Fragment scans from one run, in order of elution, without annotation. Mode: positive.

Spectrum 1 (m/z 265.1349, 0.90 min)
45.0084:520 80.0834:551 136.0456:666 138.9961:583 160.1146:500 173.0970:551 186.9822:500 194.0827:500 244.1653:760 249.1409:999

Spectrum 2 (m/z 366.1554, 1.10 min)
49.0524:603 67.9226:487 110.0682:710 137.0241:471 149.1039:520 165.0923:495 179.8436:446 183.0946:999 209.0757:454 285.1166:495

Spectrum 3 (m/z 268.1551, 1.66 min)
94.0785:908 124.0440:999 147.0903:835 155.9974:835 169.0295:854 179.0699:945 183.1492:908 207.1754:872 209.0711:872 211.1440:945

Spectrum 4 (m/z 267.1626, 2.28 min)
107.0925:563 116.9310:472 127.0516:436 134.0742:418 142.1094:418 163.0744:482 175.0636:418 191.0746:645 249.1475:999 265.1406:700

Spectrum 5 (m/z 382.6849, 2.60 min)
127.0828:216 147.1131:500 167.0807:527 183.1443:216 195.0774:340 197.1276:209 215.1401:502 217.1320:562 223.0881:260 244.1650:999

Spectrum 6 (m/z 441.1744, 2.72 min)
106.0580:115 122.0807:117 134.9854:114 136.0631:185 137.0541:119 189.0972:129 195.1174:125 204.0758:146 438.2329:158 441.1748:999

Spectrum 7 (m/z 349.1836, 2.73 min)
125.0612:380 127.0373:248 153.0547:999 154.0630:743 168.0588:232 170.0519:250 185.0808:840 207.0788:229 241.1475:242 349.1872:399

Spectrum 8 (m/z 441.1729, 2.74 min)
167.0242:176 185.0427:174 195.1112:230 209.0784:315 211.0285:166 227.1003:238 241.1437:214 265.1418:200 283.1019:275 441.1699:999

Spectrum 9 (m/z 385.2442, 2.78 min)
95.0836:166 119.0826:123 121.1026:111 127.0877:299 155.0815:195 171.1117:132 215.1394:999 216.1451:154 229.0229:111 272.1620:379

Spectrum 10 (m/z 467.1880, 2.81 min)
181.0922:97 229.0682:118 234.0870:116 265.1371:183 279.1189:266 280.1136:118 281.1367:272 282.8384:99 283.1502:309 467.1886:999

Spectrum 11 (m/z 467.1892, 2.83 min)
184.0653:107 225.0894:110 265.1353:111 267.1530:115 279.1206:409 281.1400:221 283.1151:100 283.1493:334 449.1753:180 467.1882:999

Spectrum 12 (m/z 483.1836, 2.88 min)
136.0853:218 137.0618:223 197.1304:203 221.0544:185 251.1210:175 267.1597:271 283.1519:205 299.1467:205 481.2643:507 483.1857:999

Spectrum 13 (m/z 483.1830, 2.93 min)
137.0577:148 165.0715:174 281.0710:125 283.1502:208 285.1142:159 297.1075:157 307.1793:119 481.2594:688 481.3418:123 483.1852:999

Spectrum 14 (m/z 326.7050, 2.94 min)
107.0499:465 130.0451:284 147.0742:386 149.0932:304 169.1301:354 175.0430:273 185.1637:382 244.1299:999 269.1323:288 325.1624:380

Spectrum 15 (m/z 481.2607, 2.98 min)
137.0577:87 149.0525:38 151.0450:57 181.0506:56 182.0821:49 194.0710:38 240.0730:38 267.0983:38 297.1132:46 481.2615:999

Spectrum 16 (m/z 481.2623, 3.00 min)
122.0326:76 137.0594:236 194.0681:108 207.0942:76 249.1521:73 265.0877:198 267.1053:73 285.1083:73 297.1166:132 481.2595:999

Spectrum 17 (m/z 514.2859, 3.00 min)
159.0766:213 181.0505:154 183.1504:187 229.1543:999 230.1549:182 267.1562:905 268.1599:259 271.1114:368 281.1380:177 298.1143:144

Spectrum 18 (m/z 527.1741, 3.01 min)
151.0378:280 175.0412:216 267.1573:436 271.1154:335 281.1362:287 283.1496:220 309.1311:184 317.0919:202 525.2864:999 527.1796:177

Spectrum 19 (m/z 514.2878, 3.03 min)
142.0293:229 151.0372:270 181.0486:778 182.0592:248 229.1516:328 265.1398:213 267.1569:999 268.1591:494 271.1166:369 309.1374:207

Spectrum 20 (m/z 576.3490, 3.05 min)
110.0715:282 167.0686:831 178.1350:473 183.1483:274 211.1429:277 223.1551:999 233.0794:256 249.1095:693 251.1497:810 417.1536:392

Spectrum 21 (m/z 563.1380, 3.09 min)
157.1019:213 181.0518:208 185.0900:226 203.0987:281 229.1509:449 251.1236:233 267.1526:256 307.0970:208 323.1458:340 563.1362:999

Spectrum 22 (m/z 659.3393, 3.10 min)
120.0828:151 143.1231:165 171.1103:159 217.1339:487 245.1130:999 268.1622:295 412.2004:155 489.2227:171 490.2408:170 657.3611:285

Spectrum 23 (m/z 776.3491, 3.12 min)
136.0748:367 181.0535:301 187.0693:295 197.1254:524 203.1035:999 225.1250:426 340.1495:665 386.2047:311 411.1858:570 535.1450:344

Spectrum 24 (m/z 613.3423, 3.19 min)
151.0344:97 167.0707:127 181.0512:526 182.0508:134 199.0648:97 309.1497:124 353.2003:109 367.1844:100 369.2208:113 613.3387:999

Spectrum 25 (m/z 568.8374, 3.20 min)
226.1176:229 230.1125:999 231.1190:158 267.1549:645 268.1530:273 323.1475:228 325.1549:178 339.2038:170 468.2415:170 567.2929:232

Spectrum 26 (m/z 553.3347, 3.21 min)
153.0544:167 177.0502:115 181.0495:999 193.0943:133 229.1542:639 267.1574:246 268.1754:133 307.1485:151 326.2049:365 327.2118:121

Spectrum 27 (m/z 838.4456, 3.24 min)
155.0792:767 181.0477:975 183.1471:531 230.1126:568 252.1347:599 337.2245:999 338.2280:426 365.2199:492 594.3281:828 838.4432:595

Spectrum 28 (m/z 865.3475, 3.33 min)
283.1461:70 284.1375:39 285.1300:392 286.1344:99 440.1504:79 441.1448:70 442.1522:47 603.2046:999 604.2078:305 605.2135:60

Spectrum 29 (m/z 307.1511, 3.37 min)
122.1069:112 130.9770:125 130.9952:130 135.0453:114 135.1077:112 143.0045:127 157.1018:117 209.0856:165 269.1419:127 307.1517:999

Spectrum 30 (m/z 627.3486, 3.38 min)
120.0784:437 127.0860:520 155.0816:867 229.1540:870 230.1570:456 286.1756:428 383.2275:999 395.2013:884 396.2022:417 627.3550:646

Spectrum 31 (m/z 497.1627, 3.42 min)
145.0633:86 305.1320:108 307.1512:999 308.1510:173 309.1176:111 309.1649:140 309.1716:101 337.2175:93 357.1084:132 497.1642:517

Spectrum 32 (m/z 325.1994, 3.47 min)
107.0825:138 131.1049:133 141.0239:142 156.0298:138 180.1824:152 197.1478:142 209.9266:131 260.2558:135 323.1797:240 325.1954:999

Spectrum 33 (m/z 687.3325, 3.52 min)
167.0679:524 189.0871:266 212.1008:519 229.1559:999 230.1577:399 267.1175:269 385.1617:294 440.2486:944 647.3051:266 685.3799:359

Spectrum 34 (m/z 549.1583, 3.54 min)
136.0759:311 155.0851:372 233.0786:350 337.1042:302 337.1639:350 337.2147:353 365.1366:565 365.1992:313 367.2074:339 549.1531:999

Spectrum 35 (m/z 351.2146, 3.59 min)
53.0077:80 106.0647:114 153.0753:87 154.0782:88 251.1261:114 255.0938:81 333.1987:253 334.2101:109 349.1990:126 351.2147:999

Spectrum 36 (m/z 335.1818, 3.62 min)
146.0622:152 153.0951:152 160.1070:135 164.0639:156 167.0714:209 173.0630:132 194.1076:140 277.1145:132 333.1685:202 335.1821:999

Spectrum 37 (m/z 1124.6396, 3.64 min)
342.1826:549 454.2325:324 455.2658:444 583.3248:581 584.3222:490 781.4573:342 926.4980:999 927.5026:738 928.5068:359 1124.6361:577

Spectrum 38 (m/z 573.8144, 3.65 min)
171.1524:188 184.0733:73 199.1464:132 344.1847:73 426.2139:125 474.7429:999 475.2468:676 475.7518:139 476.2525:102 571.2767:100

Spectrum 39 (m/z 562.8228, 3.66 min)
120.0782:438 171.1493:999 199.1083:856 199.1426:397 217.1338:433 245.1285:418 342.1829:797 344.1840:803 455.2654:903 472.2953:566

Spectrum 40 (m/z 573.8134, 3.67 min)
171.1512:306 184.0726:445 199.1415:192 245.1324:172 365.1368:322 416.7110:213 426.2173:451 474.7437:999 475.2462:959 475.7413:185

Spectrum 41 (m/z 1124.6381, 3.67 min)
120.0822:340 342.1805:475 427.2690:447 455.2675:498 583.3245:670 584.3226:325 781.4611:459 926.4965:999 927.5021:562 1124.6293:820

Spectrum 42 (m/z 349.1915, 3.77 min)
116.0661:641 144.0658:663 154.0536:576 168.0355:782 199.0786:576 201.0431:608 202.0666:684 331.1555:912 333.2070:999 347.1909:989

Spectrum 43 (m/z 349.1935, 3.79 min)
92.0832:229 95.0918:229 123.0826:233 161.1058:210 169.0785:229 175.1120:218 207.1581:214 246.1352:225 331.1342:210 349.1981:999

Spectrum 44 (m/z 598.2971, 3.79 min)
107.0498:117 124.9986:101 131.0459:75 166.0610:59 171.0816:52 181.0516:80 184.0727:999 185.0809:69 482.2758:51 595.3473:93

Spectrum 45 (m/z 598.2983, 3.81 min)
124.9994:229 151.0354:140 161.0557:111 181.0498:114 184.0738:999 185.0768:202 205.1197:140 448.2327:116 495.3003:114 595.3502:182

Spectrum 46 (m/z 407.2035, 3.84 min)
119.0869:215 135.1240:154 191.1049:167 209.1145:192 233.1135:434 251.1279:999 275.1589:172 293.1341:348 389.1830:185 407.2055:350

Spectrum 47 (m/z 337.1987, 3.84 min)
95.0878:145 105.0690:148 110.9773:140 183.1193:140 193.0561:140 212.1152:162 259.0408:188 274.2157:159 335.1823:435 337.1953:999

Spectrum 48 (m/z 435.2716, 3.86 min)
109.0585:714 167.0677:826 253.0890:703 317.1652:968 337.1682:999 375.2090:703 391.2383:734 417.2632:744 419.2384:866 433.2125:775

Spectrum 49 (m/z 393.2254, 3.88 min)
127.8667:194 159.0670:185 159.1203:203 171.1087:185 193.1189:194 217.1322:182 259.1337:188 377.1888:230 391.2134:534 393.2229:999

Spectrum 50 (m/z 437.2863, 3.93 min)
109.0625:103 149.1276:85 150.0615:81 189.1252:95 307.0881:104 377.2300:163 425.9257:81 435.2309:531 435.2645:327 437.2832:999

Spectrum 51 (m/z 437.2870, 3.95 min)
109.1041:147 167.0755:107 177.0857:154 209.0750:126 265.1087:127 377.2261:129 419.2795:195 435.2426:348 435.2575:400 437.2873:999

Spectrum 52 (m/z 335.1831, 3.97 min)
107.0536:98 122.0324:86 140.0643:109 149.0916:91 167.0691:305 202.0838:90 211.0712:90 273.1436:90 333.1721:139 335.1829:999

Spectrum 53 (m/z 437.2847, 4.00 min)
149.0629:98 279.1599:163 377.2213:108 417.2379:101 417.2516:95 418.2664:152 419.2842:95 420.2823:114 435.2349:460 437.2853:999

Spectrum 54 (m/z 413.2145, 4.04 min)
147.1170:135 151.0477:113 167.0680:207 183.0658:111 191.0784:209 213.1310:181 220.0283:117 233.1191:109 278.2150:111 413.2159:999

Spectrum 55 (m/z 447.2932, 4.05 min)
105.0678:118 107.0484:133 215.0279:120 249.1113:117 307.1572:117 333.1646:127 335.1828:211 431.2391:121 445.2611:130 447.2941:999

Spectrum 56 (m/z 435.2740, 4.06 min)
167.1040:65 169.1047:67 227.0925:61 333.2151:72 335.1808:60 417.2631:95 419.2766:117 433.2177:146 433.2524:109 435.2713:999

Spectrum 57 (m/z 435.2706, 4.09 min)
95.0453:94 119.0892:86 167.0694:119 193.1219:84 227.1312:84 251.1257:78 335.1837:182 433.2195:102 433.2612:136 435.2714:999

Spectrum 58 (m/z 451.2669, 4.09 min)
267.1490:112 335.1836:843 336.1884:163 337.1888:149 349.1967:129 377.1873:130 393.2156:157 433.2507:190 449.2510:250 451.2636:999

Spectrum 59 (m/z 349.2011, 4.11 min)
107.0541:64 148.0976:62 149.9181:71 219.1763:62 251.1268:64 263.1440:72 265.1024:62 289.1898:64 302.3069:62 349.1973:999

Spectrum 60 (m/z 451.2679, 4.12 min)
251.1208:163 291.1572:227 309.1651:309 335.1811:629 336.1861:175 377.1978:301 393.2208:283 433.2495:239 449.2537:286 451.2643:999

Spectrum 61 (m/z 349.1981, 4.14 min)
115.0039:124 119.0696:109 135.0940:111 160.0819:153 173.0263:143 183.1167:115 189.1227:122 324.8787:132 330.2772:126 349.1981:999

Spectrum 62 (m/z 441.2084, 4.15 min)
123.0447:104 145.1383:97 165.0522:102 184.0663:104 197.1333:97 211.0928:140 212.0970:164 261.1088:535 267.1122:157 441.2075:999

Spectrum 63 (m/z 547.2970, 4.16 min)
167.0701:38 179.0013:43 209.1143:38 261.1117:159 307.1456:64 309.1767:999 310.1826:258 311.1828:76 335.1821:48 545.2480:36

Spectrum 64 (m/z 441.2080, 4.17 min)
121.0609:76 145.0664:79 167.0803:79 197.0762:126 205.1345:107 261.1089:173 267.1213:100 296.1049:98 369.1472:100 441.2083:999

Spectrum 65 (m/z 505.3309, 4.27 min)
251.0826:129 251.1270:141 251.1694:118 261.1129:196 267.1578:240 268.1645:144 293.1562:99 434.2521:110 503.2843:240 505.3281:999

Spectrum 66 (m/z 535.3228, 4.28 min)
261.1109:136 309.1749:130 335.1908:146 419.2379:147 421.2478:123 435.2243:128 517.3104:252 533.2566:184 533.3058:255 535.3223:999

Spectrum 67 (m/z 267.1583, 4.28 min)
99.0866:57 109.1083:48 119.0912:60 125.0557:51 129.1063:54 170.1947:60 215.1121:69 223.1032:51 265.1424:111 267.1565:999

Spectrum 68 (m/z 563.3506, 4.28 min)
163.0707:233 219.1115:276 267.1589:256 307.1003:296 323.1910:240 335.0863:276 473.2809:376 547.3618:250 561.3386:490 563.3545:999

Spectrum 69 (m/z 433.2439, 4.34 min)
107.0844:157 125.0958:231 126.0964:154 171.1017:527 189.1167:166 207.0748:133 227.1263:999 228.1273:163 245.1376:708 433.2492:653

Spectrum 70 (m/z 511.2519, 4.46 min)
131.0523:155 135.0843:92 184.0714:118 189.1294:89 205.1311:98 249.1487:122 435.2745:161 509.2285:98 509.3103:155 511.2519:999

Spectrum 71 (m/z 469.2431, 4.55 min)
105.0650:178 109.0315:134 117.0702:172 147.1240:138 161.1000:198 171.0998:203 221.1237:136 281.1383:198 467.2785:149 469.2424:999

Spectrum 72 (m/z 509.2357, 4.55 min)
93.8933:129 143.0903:162 185.0052:122 238.1737:153 267.1722:115 287.1881:103 393.2112:115 506.3304:195 507.2977:148 509.2350:999

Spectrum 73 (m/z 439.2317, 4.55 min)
55.9801:156 105.0691:236 109.0989:183 120.8883:185 195.1090:169 211.0781:220 240.0740:191 436.2780:524 437.2760:210 439.2278:999

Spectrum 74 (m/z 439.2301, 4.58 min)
147.1096:141 189.0600:150 211.0921:192 251.1281:178 252.1332:146 263.1557:139 319.1021:178 436.2737:562 437.2424:201 439.2298:999

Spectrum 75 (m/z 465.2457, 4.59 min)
135.0821:186 178.0638:273 249.0767:172 309.1301:186 351.2171:202 424.2745:190 462.3007:174 463.2255:259 463.2913:282 465.2461:999

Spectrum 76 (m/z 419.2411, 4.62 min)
109.1011:93 119.0839:77 145.0763:77 164.0182:72 171.0997:96 203.1140:72 347.0361:75 361.2310:90 417.2491:88 419.2420:999

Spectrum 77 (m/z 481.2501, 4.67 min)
125.0960:145 134.0837:113 261.1481:99 286.1413:122 378.2468:104 437.2618:118 461.2955:101 478.3251:101 479.2861:122 481.2467:999

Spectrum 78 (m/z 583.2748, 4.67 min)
109.0642:196 125.0967:295 227.1323:214 347.1846:198 349.2018:196 395.1620:295 437.2173:243 580.3447:436 581.3627:370 583.2793:999

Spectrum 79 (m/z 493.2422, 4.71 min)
133.0987:59 149.0625:38 200.0819:40 226.0897:45 249.1101:92 419.2638:51 449.2946:43 466.3684:40 491.2947:84 493.2424:999

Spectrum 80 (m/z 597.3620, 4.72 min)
181.0482:107 191.1015:104 353.2280:108 409.2554:204 455.2440:103 479.2709:122 594.3721:103 595.2725:171 595.3485:315 597.3616:999

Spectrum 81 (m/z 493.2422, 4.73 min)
133.0654:297 149.0949:194 163.1120:158 179.1026:152 249.1064:152 267.1135:166 297.2460:190 378.1496:135 491.2920:213 493.2393:999

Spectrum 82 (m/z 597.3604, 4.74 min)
211.0812:150 245.1351:146 293.2108:146 353.2256:267 373.1942:172 407.1933:176 425.2206:142 439.2307:139 595.3503:510 597.3566:999

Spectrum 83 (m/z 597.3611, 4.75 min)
177.0883:112 180.0831:104 321.1556:89 351.2033:112 353.2249:98 379.1974:115 479.2612:191 594.3782:144 595.3431:218 597.3624:999

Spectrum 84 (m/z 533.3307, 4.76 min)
104.1070:555 121.0625:527 175.1136:571 184.0704:829 217.1452:758 231.1264:702 265.1345:445 335.1818:549 377.1907:445 531.2939:999

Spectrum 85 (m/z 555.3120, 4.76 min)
107.0865:507 133.0992:387 171.1060:547 227.1266:551 245.1330:306 277.2183:324 347.1851:376 443.2402:284 553.3319:303 555.3115:999

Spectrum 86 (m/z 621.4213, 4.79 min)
191.1379:155 221.1224:108 227.1324:107 251.1203:118 336.2293:111 393.2263:141 505.3069:112 563.3799:104 619.3823:719 621.4124:999

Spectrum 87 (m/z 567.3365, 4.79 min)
109.0647:39 151.1142:37 221.1196:48 263.1342:36 363.2286:37 523.3427:171 524.3475:102 564.3599:56 565.3665:152 567.3359:999

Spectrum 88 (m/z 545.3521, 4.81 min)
143.1168:554 151.1061:475 165.0881:500 169.0846:475 236.1401:566 261.2175:620 262.2300:427 263.1241:439 279.1809:541 543.3262:999

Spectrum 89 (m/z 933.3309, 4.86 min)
137.0592:228 145.0281:219 149.0633:162 159.0418:359 177.0545:286 216.0440:171 411.2236:151 423.2544:166 930.5552:157 933.3271:999

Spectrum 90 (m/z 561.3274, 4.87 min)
157.0846:474 171.1017:738 227.1283:999 245.1339:592 355.2139:726 359.2177:426 373.2208:470 505.3080:430 543.3113:470 559.3260:896

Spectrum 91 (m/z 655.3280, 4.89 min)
125.1004:316 155.1009:269 339.1456:310 345.2112:279 437.2205:294 451.2515:332 452.2523:279 652.3620:786 653.3593:993 655.3304:999

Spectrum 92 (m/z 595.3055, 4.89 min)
103.0538:227 209.0809:352 239.1248:225 265.1406:222 291.1572:222 323.1455:260 407.1978:295 435.1880:344 593.3229:371 595.3075:999

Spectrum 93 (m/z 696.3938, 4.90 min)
131.0870:259 153.0889:299 221.1497:250 283.1156:311 367.1938:277 421.1823:277 495.2744:323 509.2343:326 693.3663:326 696.3914:999

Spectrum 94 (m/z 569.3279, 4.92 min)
91.0516:106 109.0686:127 143.0833:123 381.2245:112 382.2159:98 409.2207:262 410.2164:99 567.2717:130 567.3486:441 569.3260:999

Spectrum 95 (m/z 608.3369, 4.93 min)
125.0950:432 197.0761:230 211.0900:317 227.1262:366 401.2212:192 423.1949:999 437.2147:897 605.3971:396 606.3694:213 606.3995:241

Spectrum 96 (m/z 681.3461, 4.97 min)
105.0711:207 163.1136:190 173.0961:188 184.0713:395 437.2137:339 493.2379:494 679.3384:214 679.4005:329 679.4553:576 681.3505:999

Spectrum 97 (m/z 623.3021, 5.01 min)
177.0590:186 207.1074:178 209.0843:168 211.0942:176 381.1916:176 435.1926:216 620.3928:228 621.3122:226 621.3724:172 623.2990:999

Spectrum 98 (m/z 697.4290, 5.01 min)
105.0688:171 163.1133:177 171.0990:158 195.1363:158 209.1170:160 495.3094:140 509.3140:150 537.3090:150 695.3674:192 697.4265:999

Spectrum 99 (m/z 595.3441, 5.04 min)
155.1068:118 187.1017:112 263.1664:111 351.1731:100 383.1653:102 409.2178:111 439.2295:159 593.2931:118 593.3414:237 595.3397:999

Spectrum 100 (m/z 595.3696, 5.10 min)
265.1895:5 283.1978:6 309.1791:8 409.2644:11 425.3097:6 451.2930:12 551.3782:116 552.3805:36 553.3851:7 595.3701:999

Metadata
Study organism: Homo sapiens
Acquired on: maXis
Study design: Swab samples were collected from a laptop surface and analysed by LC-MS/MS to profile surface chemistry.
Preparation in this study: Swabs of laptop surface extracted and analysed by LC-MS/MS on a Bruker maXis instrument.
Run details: material: laptop surface swab; setting: laptop surface
Data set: laptop v3
Tags: Laptop
Repository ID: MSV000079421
